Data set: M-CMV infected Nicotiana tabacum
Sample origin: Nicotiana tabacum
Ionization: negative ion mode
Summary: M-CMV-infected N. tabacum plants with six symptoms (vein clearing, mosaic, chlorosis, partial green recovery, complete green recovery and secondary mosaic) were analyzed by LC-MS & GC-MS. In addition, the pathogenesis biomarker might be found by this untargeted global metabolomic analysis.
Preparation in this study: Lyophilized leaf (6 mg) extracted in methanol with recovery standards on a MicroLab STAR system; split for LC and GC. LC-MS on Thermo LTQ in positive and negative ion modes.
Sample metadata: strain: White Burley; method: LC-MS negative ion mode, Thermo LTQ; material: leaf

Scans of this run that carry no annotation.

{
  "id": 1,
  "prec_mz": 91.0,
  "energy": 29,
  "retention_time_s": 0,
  "masses": [90.7, 72.0],
  "heights": [1.000, 0.001]
}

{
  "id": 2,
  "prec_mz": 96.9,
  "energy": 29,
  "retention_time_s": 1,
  "masses": [96.7, 52.7],
  "heights": [1.000, 0.044]
}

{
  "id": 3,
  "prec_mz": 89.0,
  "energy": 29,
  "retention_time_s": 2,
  "masses": [88.7, 87.8],
  "heights": [1.000, 0.103]
}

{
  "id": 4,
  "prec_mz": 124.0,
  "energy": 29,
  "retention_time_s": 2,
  "masses": [61.8, 79.6, 123.8, 104.9, 93.0, 59.7, 103.9, 77.8, 107.9, 96.7],
  "heights": [1.000, 0.859, 0.438, 0.098, 0.055, 0.040, 0.040, 0.024, 0.022, 0.021]
}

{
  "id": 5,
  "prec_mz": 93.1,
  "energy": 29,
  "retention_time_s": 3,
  "masses": [92.7, 73.9],
  "heights": [1.000, 0.002]
}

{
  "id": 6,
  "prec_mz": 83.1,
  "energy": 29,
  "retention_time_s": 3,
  "masses": [82.7],
  "heights": [1.000]
}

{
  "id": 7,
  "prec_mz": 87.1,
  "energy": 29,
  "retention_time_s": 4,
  "masses": [86.8, 86.1],
  "heights": [1.000, 0.104]
}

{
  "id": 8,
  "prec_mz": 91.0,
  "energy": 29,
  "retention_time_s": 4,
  "masses": [90.8, 89.0, 72.1, 74.0],
  "heights": [1.000, 0.007, 0.001, 0.001]
}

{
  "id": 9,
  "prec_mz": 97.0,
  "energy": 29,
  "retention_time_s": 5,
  "masses": [96.7, 52.6],
  "heights": [1.000, 0.032]
}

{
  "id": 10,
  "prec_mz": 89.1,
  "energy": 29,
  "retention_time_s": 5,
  "masses": [88.7, 87.7],
  "heights": [1.000, 0.064]
}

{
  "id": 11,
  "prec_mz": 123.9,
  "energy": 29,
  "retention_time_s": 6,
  "masses": [61.7, 79.9, 79.2, 123.9, 104.9, 91.8, 94.8, 105.9, 59.8],
  "heights": [1.000, 0.440, 0.412, 0.386, 0.065, 0.047, 0.030, 0.030, 0.029]
}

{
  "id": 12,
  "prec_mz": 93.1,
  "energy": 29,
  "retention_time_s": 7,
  "masses": [92.8, 59.9, 72.9],
  "heights": [1.000, 0.002, 0.001]
}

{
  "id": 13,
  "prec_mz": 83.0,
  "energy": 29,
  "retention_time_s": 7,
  "masses": [82.8],
  "heights": [1.000]
}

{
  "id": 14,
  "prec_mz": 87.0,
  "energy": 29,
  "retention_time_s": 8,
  "masses": [86.8, 85.9],
  "heights": [1.000, 0.088]
}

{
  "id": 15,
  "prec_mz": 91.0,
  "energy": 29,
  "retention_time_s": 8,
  "masses": [90.7, 71.9],
  "heights": [1.000, 0.001]
}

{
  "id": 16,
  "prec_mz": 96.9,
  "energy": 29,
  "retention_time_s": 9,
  "masses": [96.7, 52.7],
  "heights": [1.000, 0.035]
}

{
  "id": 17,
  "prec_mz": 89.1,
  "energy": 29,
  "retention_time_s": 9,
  "masses": [88.8, 88.0],
  "heights": [1.000, 0.079]
}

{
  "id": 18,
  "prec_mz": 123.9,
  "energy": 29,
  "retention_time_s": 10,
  "masses": [61.6, 79.6, 123.7, 105.9, 78.3, 59.9, 104.9, 103.9],
  "heights": [1.000, 0.783, 0.368, 0.070, 0.055, 0.046, 0.043, 0.022]
}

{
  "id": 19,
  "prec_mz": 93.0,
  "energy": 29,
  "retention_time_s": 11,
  "masses": [92.8, 60.1],
  "heights": [1.000, 0.001]
}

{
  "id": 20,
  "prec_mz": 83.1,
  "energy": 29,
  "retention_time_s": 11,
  "masses": [82.8],
  "heights": [1.000]
}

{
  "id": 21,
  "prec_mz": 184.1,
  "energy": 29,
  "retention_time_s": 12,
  "masses": [165.0, 88.9, 166.0, 139.1, 141.0, 89.7, 140.0, 154.9, 167.0, 121.0],
  "heights": [1.000, 0.939, 0.723, 0.536, 0.477, 0.240, 0.237, 0.233, 0.229, 0.191]
}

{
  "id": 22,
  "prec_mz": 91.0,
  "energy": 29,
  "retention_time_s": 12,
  "masses": [90.7, 71.9, 74.9],
  "heights": [1.000, 0.001, 0.001]
}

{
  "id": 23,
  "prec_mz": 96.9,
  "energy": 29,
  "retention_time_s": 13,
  "masses": [96.8, 52.7],
  "heights": [1.000, 0.023]
}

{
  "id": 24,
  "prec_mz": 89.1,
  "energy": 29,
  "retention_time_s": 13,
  "masses": [88.8, 87.8],
  "heights": [1.000, 0.056]
}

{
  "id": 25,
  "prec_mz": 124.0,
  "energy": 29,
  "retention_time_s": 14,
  "masses": [61.8, 79.6, 123.9, 104.9, 105.7, 95.8, 59.5],
  "heights": [1.000, 0.745, 0.330, 0.053, 0.029, 0.026, 0.022]
}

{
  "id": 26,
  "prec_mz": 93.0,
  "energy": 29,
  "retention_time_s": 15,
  "masses": [92.8, 91.7],
  "heights": [1.000, 0.052]
}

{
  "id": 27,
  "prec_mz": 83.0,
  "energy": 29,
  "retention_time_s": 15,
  "masses": [82.7, 81.7],
  "heights": [1.000, 0.011]
}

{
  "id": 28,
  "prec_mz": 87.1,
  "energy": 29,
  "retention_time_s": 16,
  "masses": [86.8, 85.7],
  "heights": [1.000, 0.044]
}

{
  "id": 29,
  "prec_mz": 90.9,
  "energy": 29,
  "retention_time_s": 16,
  "masses": [90.9, 90.1],
  "heights": [1.000, 0.113]
}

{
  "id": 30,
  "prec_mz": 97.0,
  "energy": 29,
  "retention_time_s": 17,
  "masses": [96.7, 52.7],
  "heights": [1.000, 0.031]
}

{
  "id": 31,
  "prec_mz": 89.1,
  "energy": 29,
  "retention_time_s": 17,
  "masses": [88.7, 88.0],
  "heights": [1.000, 0.094]
}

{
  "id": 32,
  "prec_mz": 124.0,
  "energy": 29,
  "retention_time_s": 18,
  "masses": [61.7, 79.6, 123.8, 104.9, 59.9],
  "heights": [1.000, 0.727, 0.452, 0.108, 0.027]
}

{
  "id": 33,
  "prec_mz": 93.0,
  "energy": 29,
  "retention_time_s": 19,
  "masses": [92.8, 73.9, 58.9],
  "heights": [1.000, 0.005, 0.001]
}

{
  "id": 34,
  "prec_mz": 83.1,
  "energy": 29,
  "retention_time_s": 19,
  "masses": [82.8],
  "heights": [1.000]
}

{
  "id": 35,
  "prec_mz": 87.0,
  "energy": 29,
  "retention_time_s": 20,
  "masses": [86.7, 85.8],
  "heights": [1.000, 0.065]
}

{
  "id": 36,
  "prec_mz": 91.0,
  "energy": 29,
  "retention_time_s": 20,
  "masses": [90.8, 60.1],
  "heights": [1.000, 0.001]
}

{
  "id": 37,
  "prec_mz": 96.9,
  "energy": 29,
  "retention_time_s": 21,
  "masses": [96.7, 52.6],
  "heights": [1.000, 0.036]
}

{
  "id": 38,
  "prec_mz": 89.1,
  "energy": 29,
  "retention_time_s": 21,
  "masses": [88.7, 87.7],
  "heights": [1.000, 0.044]
}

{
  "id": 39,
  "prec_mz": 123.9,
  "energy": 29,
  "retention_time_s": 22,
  "masses": [61.7, 79.6, 123.8, 104.9],
  "heights": [1.000, 0.775, 0.404, 0.084]
}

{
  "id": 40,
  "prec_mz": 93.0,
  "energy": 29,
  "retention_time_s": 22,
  "masses": [92.7, 61.9],
  "heights": [1.000, 0.001]
}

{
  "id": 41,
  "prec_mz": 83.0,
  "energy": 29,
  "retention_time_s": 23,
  "masses": [82.8],
  "heights": [1.000]
}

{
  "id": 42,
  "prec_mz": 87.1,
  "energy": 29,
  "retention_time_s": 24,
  "masses": [86.8, 85.9],
  "heights": [1.000, 0.055]
}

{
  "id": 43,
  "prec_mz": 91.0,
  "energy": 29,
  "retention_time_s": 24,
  "masses": [90.7, 60.9],
  "heights": [1.000, 0.001]
}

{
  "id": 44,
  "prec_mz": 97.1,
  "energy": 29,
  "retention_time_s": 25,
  "masses": [52.8],
  "heights": [1.000]
}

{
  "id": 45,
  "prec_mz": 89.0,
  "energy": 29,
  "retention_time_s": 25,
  "masses": [88.8, 87.7],
  "heights": [1.000, 0.067]
}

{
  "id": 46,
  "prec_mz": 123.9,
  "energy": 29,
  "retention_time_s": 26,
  "masses": [61.8, 79.6, 123.9, 104.9, 104.0, 59.8, 91.7],
  "heights": [1.000, 0.857, 0.351, 0.101, 0.099, 0.054, 0.021]
}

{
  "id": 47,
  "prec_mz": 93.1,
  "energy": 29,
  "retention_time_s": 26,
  "masses": [92.7, 60.9],
  "heights": [1.000, 0.003]
}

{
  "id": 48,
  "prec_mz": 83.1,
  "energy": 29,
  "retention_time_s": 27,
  "masses": [82.8],
  "heights": [1.000]
}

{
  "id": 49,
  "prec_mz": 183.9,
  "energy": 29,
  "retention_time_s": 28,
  "masses": [164.9, 88.8, 165.9, 139.0, 141.0, 155.0, 139.9, 156.0, 146.0, 119.9],
  "heights": [1.000, 0.778, 0.498, 0.426, 0.385, 0.347, 0.343, 0.282, 0.229, 0.183]
}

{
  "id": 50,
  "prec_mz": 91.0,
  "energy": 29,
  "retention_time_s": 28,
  "masses": [90.8, 72.9],
  "heights": [1.000, 0.004]
}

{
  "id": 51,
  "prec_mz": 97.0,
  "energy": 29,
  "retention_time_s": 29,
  "masses": [96.8, 52.7],
  "heights": [1.000, 0.033]
}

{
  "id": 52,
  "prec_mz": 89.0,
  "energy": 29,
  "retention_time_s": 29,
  "masses": [88.7, 87.9],
  "heights": [1.000, 0.068]
}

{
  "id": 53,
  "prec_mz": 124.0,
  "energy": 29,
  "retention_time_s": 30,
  "masses": [61.7, 123.9, 79.8, 79.2, 104.9, 103.9, 78.0],
  "heights": [1.000, 0.547, 0.523, 0.230, 0.156, 0.043, 0.025]
}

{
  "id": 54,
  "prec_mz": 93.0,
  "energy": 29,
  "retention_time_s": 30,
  "masses": [92.8, 92.0],
  "heights": [1.000, 0.081]
}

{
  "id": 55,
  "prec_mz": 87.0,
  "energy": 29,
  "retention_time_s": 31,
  "masses": [86.8, 85.9],
  "heights": [1.000, 0.079]
}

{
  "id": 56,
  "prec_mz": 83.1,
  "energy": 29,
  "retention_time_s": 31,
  "masses": [82.7],
  "heights": [1.000]
}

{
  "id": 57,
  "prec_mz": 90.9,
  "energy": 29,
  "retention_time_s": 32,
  "masses": [90.9, 89.9],
  "heights": [1.000, 0.092]
}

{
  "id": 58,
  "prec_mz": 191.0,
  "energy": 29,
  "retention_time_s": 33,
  "masses": [110.8, 172.8],
  "heights": [1.000, 0.269]
}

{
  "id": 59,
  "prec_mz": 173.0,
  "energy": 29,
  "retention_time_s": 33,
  "masses": [128.9, 110.7, 84.8, 129.9],
  "heights": [1.000, 0.518, 0.025, 0.022]
}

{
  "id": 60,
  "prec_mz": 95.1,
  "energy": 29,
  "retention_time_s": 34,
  "masses": [94.8, 58.8, 63.8, 85.9, 87.1, 84.0],
  "heights": [1.000, 0.040, 0.037, 0.034, 0.005, 0.002]
}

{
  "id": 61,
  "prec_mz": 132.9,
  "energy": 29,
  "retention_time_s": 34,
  "masses": [132.8, 114.8, 86.9],
  "heights": [1.000, 0.216, 0.006]
}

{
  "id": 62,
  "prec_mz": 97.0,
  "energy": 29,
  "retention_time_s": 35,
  "masses": [96.9],
  "heights": [1.000]
}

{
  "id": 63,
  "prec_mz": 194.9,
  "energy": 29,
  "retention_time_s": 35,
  "masses": [96.6],
  "heights": [1.000]
}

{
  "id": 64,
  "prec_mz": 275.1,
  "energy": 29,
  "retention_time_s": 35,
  "masses": [158.8, 157.8, 114.9, 257.1, 159.9],
  "heights": [1.000, 0.235, 0.080, 0.046, 0.041]
}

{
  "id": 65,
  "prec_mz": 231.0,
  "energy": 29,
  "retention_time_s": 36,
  "masses": [96.9, 132.9],
  "heights": [1.000, 0.095]
}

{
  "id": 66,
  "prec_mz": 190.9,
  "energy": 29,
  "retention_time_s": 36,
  "masses": [110.7, 172.8, 146.9, 128.8, 126.9],
  "heights": [1.000, 0.367, 0.058, 0.051, 0.026]
}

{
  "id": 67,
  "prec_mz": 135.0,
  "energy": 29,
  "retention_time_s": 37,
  "masses": [134.9, 116.0, 117.0, 88.9, 74.9],
  "heights": [1.000, 0.053, 0.049, 0.021, 0.012]
}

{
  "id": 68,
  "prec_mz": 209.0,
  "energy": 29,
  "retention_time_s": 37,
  "masses": [190.9, 165.0, 145.9, 118.8],
  "heights": [1.000, 0.297, 0.107, 0.069]
}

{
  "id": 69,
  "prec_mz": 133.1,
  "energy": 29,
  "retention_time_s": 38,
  "masses": [132.8, 114.8, 87.8, 113.8],
  "heights": [1.000, 0.246, 0.033, 0.026]
}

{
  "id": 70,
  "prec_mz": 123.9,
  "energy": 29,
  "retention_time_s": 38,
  "masses": [61.7, 79.7, 123.9],
  "heights": [1.000, 0.701, 0.697]
}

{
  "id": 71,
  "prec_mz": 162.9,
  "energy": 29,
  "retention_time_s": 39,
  "masses": [61.6, 117.8, 162.8, 118.8],
  "heights": [1.000, 0.942, 0.892, 0.045]
}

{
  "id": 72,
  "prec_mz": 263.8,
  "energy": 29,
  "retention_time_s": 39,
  "masses": [162.8, 218.7],
  "heights": [1.000, 0.168]
}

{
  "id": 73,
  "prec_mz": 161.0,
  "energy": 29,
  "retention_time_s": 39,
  "masses": [116.7, 117.9],
  "heights": [1.000, 0.133]
}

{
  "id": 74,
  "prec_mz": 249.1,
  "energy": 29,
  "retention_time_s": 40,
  "masses": [146.9, 144.8, 204.7, 164.7, 230.9, 162.6, 176.8, 149.0, 186.9, 216.0],
  "heights": [1.000, 0.503, 0.422, 0.407, 0.338, 0.334, 0.280, 0.261, 0.255, 0.200]
}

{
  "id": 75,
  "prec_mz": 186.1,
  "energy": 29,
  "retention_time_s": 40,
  "masses": [166.9, 124.0, 168.0, 148.0, 147.0, 165.8, 91.8, 92.9, 90.8, 115.9],
  "heights": [1.000, 0.607, 0.570, 0.499, 0.422, 0.284, 0.228, 0.221, 0.171, 0.160]
}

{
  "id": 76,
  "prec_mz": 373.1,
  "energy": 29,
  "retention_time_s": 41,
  "masses": [186.0, 185.1, 283.1, 311.1, 184.0, 123.8, 187.1, 166.8, 310.0, 211.1],
  "heights": [1.000, 0.453, 0.119, 0.112, 0.064, 0.052, 0.036, 0.036, 0.035, 0.030]
}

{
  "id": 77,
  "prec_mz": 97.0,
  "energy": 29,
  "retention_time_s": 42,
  "masses": [96.6, 52.7],
  "heights": [1.000, 0.022]
}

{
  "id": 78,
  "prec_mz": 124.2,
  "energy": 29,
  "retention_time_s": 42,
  "masses": [61.6, 79.8, 79.1, 104.9, 103.8, 91.7],
  "heights": [1.000, 0.553, 0.230, 0.085, 0.032, 0.023]
}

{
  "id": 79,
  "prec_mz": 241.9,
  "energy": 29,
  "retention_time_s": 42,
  "masses": [224.0, 223.1, 197.0, 198.0, 119.9, 158.1, 225.2, 172.0, 157.0, 198.9],
  "heights": [1.000, 0.975, 0.646, 0.507, 0.442, 0.418, 0.390, 0.385, 0.362, 0.362]
}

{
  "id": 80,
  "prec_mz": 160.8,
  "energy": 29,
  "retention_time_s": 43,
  "masses": [116.7, 141.8, 160.9, 142.9],
  "heights": [1.000, 0.082, 0.028, 0.020]
}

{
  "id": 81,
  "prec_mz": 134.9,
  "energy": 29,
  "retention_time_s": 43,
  "masses": [134.9, 90.7, 116.7, 88.8, 116.0, 74.8],
  "heights": [1.000, 0.588, 0.170, 0.073, 0.056, 0.051]
}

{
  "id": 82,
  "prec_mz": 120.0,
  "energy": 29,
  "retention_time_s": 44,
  "masses": [119.9, 87.8, 99.8, 69.7],
  "heights": [1.000, 0.166, 0.069, 0.011]
}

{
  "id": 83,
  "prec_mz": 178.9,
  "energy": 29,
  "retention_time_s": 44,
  "masses": [134.7, 160.9, 143.0, 88.7, 118.9, 130.8, 148.8, 112.9, 106.8, 158.8],
  "heights": [1.000, 0.529, 0.290, 0.195, 0.156, 0.050, 0.047, 0.044, 0.031, 0.029]
}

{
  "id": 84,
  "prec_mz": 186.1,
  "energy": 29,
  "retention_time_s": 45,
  "masses": [166.9, 167.8, 123.9, 147.9, 166.0, 146.8, 91.9, 90.8, 123.0, 92.8],
  "heights": [1.000, 0.904, 0.552, 0.491, 0.483, 0.448, 0.301, 0.230, 0.218, 0.209]
}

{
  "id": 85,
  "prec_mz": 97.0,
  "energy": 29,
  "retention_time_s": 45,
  "masses": [96.7, 52.8],
  "heights": [1.000, 0.024]
}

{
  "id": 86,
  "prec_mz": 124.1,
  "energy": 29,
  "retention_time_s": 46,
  "masses": [61.8, 79.6, 123.7],
  "heights": [1.000, 0.723, 0.156]
}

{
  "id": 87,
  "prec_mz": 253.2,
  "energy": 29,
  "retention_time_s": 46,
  "masses": [160.8, 178.9, 112.8, 142.8, 100.7, 118.8, 88.8, 131.0, 162.0, 148.9],
  "heights": [1.000, 0.411, 0.312, 0.287, 0.214, 0.162, 0.151, 0.073, 0.056, 0.048]
}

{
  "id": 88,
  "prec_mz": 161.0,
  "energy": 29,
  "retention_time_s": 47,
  "masses": [116.8, 141.9, 129.9, 160.9],
  "heights": [1.000, 0.041, 0.033, 0.032]
}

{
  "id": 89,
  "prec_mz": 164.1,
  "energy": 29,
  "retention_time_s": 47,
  "masses": [118.7, 119.9, 146.8, 120.9, 116.9, 164.0, 100.9, 149.0, 88.9, 61.7],
  "heights": [1.000, 0.633, 0.139, 0.071, 0.067, 0.064, 0.063, 0.055, 0.053, 0.052]
}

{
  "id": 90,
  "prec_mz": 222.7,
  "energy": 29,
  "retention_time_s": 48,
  "masses": [178.9, 178.3, 160.0, 122.0, 222.9, 205.0, 208.8, 199.9, 186.0, 161.9],
  "heights": [1.000, 0.377, 0.261, 0.237, 0.204, 0.194, 0.146, 0.059, 0.052, 0.046]
}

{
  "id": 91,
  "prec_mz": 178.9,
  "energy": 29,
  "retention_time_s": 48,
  "masses": [134.8, 160.8, 142.9, 88.7, 118.9, 130.8, 148.8, 112.9],
  "heights": [1.000, 0.245, 0.173, 0.103, 0.075, 0.029, 0.027, 0.020]
}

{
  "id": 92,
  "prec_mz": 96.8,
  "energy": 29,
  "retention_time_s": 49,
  "masses": [96.7, 52.7],
  "heights": [1.000, 0.025]
}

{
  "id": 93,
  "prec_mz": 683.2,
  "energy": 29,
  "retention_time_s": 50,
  "masses": [341.1],
  "heights": [1.000]
}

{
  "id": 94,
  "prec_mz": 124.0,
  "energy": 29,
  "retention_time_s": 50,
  "masses": [61.7, 79.9, 79.2, 123.8, 104.8, 103.9],
  "heights": [1.000, 0.488, 0.267, 0.101, 0.027, 0.023]
}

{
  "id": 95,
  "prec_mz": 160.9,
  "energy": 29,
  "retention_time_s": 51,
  "masses": [116.8, 130.9],
  "heights": [1.000, 0.026]
}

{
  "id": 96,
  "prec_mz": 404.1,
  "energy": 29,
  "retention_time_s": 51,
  "masses": [242.0, 282.6, 341.2, 300.9, 394.9, 384.8, 343.8, 372.8, 191.0, 342.4],
  "heights": [1.000, 0.603, 0.586, 0.437, 0.327, 0.323, 0.253, 0.220, 0.209, 0.178]
}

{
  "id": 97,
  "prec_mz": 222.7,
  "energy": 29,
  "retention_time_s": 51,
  "masses": [178.5, 222.9, 204.8, 208.8, 121.8, 186.0, 199.9, 205.9, 160.1, 204.0],
  "heights": [1.000, 0.142, 0.087, 0.065, 0.049, 0.033, 0.031, 0.030, 0.030, 0.029]
}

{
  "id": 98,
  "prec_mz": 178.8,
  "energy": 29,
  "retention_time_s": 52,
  "masses": [134.8, 160.9, 142.9, 118.8, 88.8],
  "heights": [1.000, 0.177, 0.110, 0.063, 0.056]
}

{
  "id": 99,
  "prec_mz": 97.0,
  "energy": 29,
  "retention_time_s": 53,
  "masses": [96.6, 52.8],
  "heights": [1.000, 0.027]
}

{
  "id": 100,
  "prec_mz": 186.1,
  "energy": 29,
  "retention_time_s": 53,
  "masses": [167.0, 168.0, 147.9, 123.9, 146.9, 125.0, 91.8, 165.9, 140.8, 121.9],
  "heights": [1.000, 0.575, 0.566, 0.461, 0.442, 0.272, 0.259, 0.247, 0.183, 0.163]
}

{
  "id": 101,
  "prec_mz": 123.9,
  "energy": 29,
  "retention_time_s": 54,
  "masses": [61.6, 79.7, 79.0, 123.9, 104.8],
  "heights": [1.000, 0.621, 0.154, 0.103, 0.026]
}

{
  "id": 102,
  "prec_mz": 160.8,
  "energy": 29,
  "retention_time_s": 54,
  "masses": [116.8, 130.8, 161.0, 132.7],
  "heights": [1.000, 0.044, 0.027, 0.023]
}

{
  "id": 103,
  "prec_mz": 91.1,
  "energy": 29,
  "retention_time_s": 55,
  "masses": [90.8, 58.9],
  "heights": [1.000, 0.003]
}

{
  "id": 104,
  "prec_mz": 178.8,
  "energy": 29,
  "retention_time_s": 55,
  "masses": [134.8, 160.8, 142.9, 118.9, 88.8, 130.9, 148.8],
  "heights": [1.000, 0.215, 0.103, 0.066, 0.061, 0.031, 0.023]
}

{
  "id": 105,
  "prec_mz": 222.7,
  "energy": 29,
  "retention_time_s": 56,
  "masses": [178.6, 222.8, 204.8, 208.9, 121.9, 200.0],
  "heights": [1.000, 0.190, 0.122, 0.064, 0.045, 0.028]
}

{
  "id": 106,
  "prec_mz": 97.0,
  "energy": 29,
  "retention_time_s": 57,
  "masses": [96.8, 52.9, 52.0],
  "heights": [1.000, 0.020, 0.001]
}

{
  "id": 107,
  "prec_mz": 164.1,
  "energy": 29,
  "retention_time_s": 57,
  "masses": [119.8, 118.7, 148.9, 120.9, 163.9, 133.0, 100.7, 146.9, 136.0, 74.0],
  "heights": [1.000, 0.242, 0.137, 0.118, 0.078, 0.077, 0.070, 0.065, 0.064, 0.037]
}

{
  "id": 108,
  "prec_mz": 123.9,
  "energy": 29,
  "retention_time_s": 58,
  "masses": [61.8, 79.6, 123.8, 104.9, 91.7],
  "heights": [1.000, 0.845, 0.144, 0.038, 0.020]
}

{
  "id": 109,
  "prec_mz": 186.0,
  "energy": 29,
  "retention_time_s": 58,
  "masses": [166.8, 166.0, 123.9, 148.0, 167.9, 146.8, 124.9, 140.8, 91.7, 90.8],
  "heights": [1.000, 0.576, 0.461, 0.459, 0.450, 0.450, 0.334, 0.330, 0.243, 0.216]
}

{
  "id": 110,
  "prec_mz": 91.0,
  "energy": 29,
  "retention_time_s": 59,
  "masses": [90.7, 59.9],
  "heights": [1.000, 0.001]
}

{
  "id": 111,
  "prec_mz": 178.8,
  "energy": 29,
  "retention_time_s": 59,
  "masses": [134.8, 160.9, 143.0, 88.8, 119.0],
  "heights": [1.000, 0.169, 0.074, 0.057, 0.040]
}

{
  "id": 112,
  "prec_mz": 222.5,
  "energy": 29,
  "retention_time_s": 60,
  "masses": [178.9, 161.0, 162.9, 205.0, 181.0, 178.1, 199.9, 209.1, 100.8, 209.9],
  "heights": [1.000, 0.495, 0.242, 0.231, 0.223, 0.162, 0.162, 0.103, 0.054, 0.036]
}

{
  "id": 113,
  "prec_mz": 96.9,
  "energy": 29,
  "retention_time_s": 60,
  "masses": [96.7, 52.7],
  "heights": [1.000, 0.024]
}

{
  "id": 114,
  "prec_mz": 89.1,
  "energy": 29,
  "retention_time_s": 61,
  "masses": [88.9, 70.9],
  "heights": [1.000, 0.008]
}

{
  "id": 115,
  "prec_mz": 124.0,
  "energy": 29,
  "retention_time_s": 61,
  "masses": [61.8, 79.7, 124.0, 104.9],
  "heights": [1.000, 0.756, 0.136, 0.088]
}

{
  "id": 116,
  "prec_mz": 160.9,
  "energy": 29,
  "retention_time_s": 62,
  "masses": [116.7, 130.8, 132.8, 100.9, 142.8, 96.6, 160.9, 112.8, 72.9, 141.8],
  "heights": [1.000, 0.077, 0.062, 0.051, 0.036, 0.032, 0.031, 0.027, 0.026, 0.025]
}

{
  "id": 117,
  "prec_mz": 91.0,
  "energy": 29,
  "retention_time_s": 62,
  "masses": [90.7, 62.9, 72.0],
  "heights": [1.000, 0.001, 0.001]
}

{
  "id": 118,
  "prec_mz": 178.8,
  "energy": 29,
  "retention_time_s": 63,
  "masses": [134.7, 161.0, 142.9, 88.7, 118.9, 130.8, 148.7],
  "heights": [1.000, 0.174, 0.070, 0.042, 0.041, 0.023, 0.022]
}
